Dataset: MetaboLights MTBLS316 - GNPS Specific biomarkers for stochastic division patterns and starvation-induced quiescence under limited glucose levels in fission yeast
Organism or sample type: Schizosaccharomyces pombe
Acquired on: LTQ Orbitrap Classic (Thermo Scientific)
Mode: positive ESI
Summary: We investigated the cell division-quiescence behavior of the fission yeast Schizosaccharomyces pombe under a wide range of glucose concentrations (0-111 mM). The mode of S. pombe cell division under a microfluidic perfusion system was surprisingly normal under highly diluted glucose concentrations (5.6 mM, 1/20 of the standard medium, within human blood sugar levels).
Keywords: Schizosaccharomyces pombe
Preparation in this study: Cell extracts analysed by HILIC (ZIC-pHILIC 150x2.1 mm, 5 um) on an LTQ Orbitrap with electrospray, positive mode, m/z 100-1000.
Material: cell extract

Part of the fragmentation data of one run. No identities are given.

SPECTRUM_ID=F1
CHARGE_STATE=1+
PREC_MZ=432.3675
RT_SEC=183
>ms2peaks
109.9948 -- 18; 150.8985 -- 6; 197.0707 -- 13; 236.7556 -- 6; 245.2248 -- 28; 245.7414 -- 7
247.2462 -- 7; 263.2363 -- 100; 281.2469 -- 99; 387.3101 -- 53
//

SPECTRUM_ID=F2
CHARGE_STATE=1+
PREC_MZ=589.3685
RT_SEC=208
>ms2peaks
197.0744 -- 5; 213.0529 -- 5; 257.0775 -- 12; 301.1042 -- 13; 319.1142 -- 4; 345.1300 -- 9
363.1429 -- 6; 389.1561 -- 3; 407.1670 -- 100
//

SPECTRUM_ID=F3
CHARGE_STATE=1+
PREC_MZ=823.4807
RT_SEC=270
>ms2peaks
394.2348 -- 34; 395.2381 -- 6; 412.2455 -- 100; 413.2483 -- 18; 426.2610 -- 5; 515.3441 -- 12
//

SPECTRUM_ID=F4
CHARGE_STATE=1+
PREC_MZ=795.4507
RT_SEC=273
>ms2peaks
366.2039 -- 24; 384.2138 -- 80; 394.2344 -- 30; 412.2452 -- 100; 426.2631 -- 4; 487.3118 -- 13
515.3428 -- 11
//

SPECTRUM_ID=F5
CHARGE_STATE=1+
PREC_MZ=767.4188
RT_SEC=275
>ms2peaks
366.2031 -- 30; 384.2135 -- 100; 398.2300 -- 5; 487.3116 -- 13
//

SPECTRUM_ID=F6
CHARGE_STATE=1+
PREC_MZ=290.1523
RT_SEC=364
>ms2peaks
66.9940 -- 5; 96.0110 -- 5; 104.0266 -- 4; 109.9991 -- 14; 113.9047 -- 5; 134.8435 -- 5
161.9310 -- 5; 197.0666 -- 11; 219.0225 -- 5; 245.0948 -- 100
//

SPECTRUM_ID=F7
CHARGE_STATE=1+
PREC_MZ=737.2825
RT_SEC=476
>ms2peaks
197.0745 -- 12; 201.7930 -- 6; 234.0300 -- 6; 261.0865 -- 18; 389.0717 -- 6; 397.6818 -- 6
453.0302 -- 6; 463.6885 -- 7; 483.9026 -- 6; 499.1850 -- 100
//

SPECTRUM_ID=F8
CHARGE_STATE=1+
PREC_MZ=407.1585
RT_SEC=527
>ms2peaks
110.0011 -- 12; 162.1928 -- 4; 184.8845 -- 4; 197.0755 -- 9; 287.0685 -- 14; 310.1752 -- 4
344.0901 -- 8; 362.1003 -- 100; 382.9217 -- 4
//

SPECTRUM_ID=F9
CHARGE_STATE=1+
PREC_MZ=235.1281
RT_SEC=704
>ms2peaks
79.0670 -- 6; 83.1006 -- 5; 110.0040 -- 17; 133.8784 -- 6; 172.0592 -- 15; 190.0705 -- 100
197.0742 -- 19
//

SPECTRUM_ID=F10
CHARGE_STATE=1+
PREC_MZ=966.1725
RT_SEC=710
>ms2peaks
315.2633 -- 4; 332.1702 -- 4; 373.1705 -- 5; 428.0396 -- 9; 524.0584 -- 50; 542.0667 -- 54
557.3972 -- 5; 664.1160 -- 100; 807.6579 -- 4; 844.1305 -- 10
//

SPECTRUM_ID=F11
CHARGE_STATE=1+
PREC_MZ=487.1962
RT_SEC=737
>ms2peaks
130.0376 -- 6; 142.1258 -- 6; 173.8692 -- 5; 178.8580 -- 6; 197.0751 -- 12; 244.1110 -- 11
258.1089 -- 100; 369.0107 -- 6; 481.9888 -- 6
//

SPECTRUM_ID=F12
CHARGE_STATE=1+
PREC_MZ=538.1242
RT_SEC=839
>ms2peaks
197.0716 -- 10; 209.2510 -- 4; 231.0420 -- 20; 306.0557 -- 31; 317.0257 -- 14; 334.0516 -- 100
347.8120 -- 4; 380.0236 -- 4; 409.0847 -- 42; 461.7152 -- 4
//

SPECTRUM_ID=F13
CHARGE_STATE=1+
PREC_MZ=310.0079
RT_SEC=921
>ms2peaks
85.0340 -- 5; 106.8946 -- 6; 110.0057 -- 14; 132.8336 -- 5; 167.9839 -- 7; 176.9941 -- 100
194.2343 -- 6; 197.0708 -- 16; 280.1623 -- 7
//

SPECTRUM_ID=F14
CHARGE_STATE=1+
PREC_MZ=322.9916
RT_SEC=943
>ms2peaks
110.0059 -- 7; 127.0383 -- 17; 127.9883 -- 3; 197.0720 -- 7; 207.0047 -- 100; 225.0150 -- 14
252.0628 -- 3
//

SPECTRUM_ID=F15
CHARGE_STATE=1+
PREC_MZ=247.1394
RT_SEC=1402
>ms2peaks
92.9939 -- 5; 110.0062 -- 11; 130.0758 -- 7; 175.0549 -- 5; 175.1183 -- 100; 187.0151 -- 5
188.9739 -- 6; 197.0650 -- 14; 228.1111 -- 7; 233.0472 -- 5
//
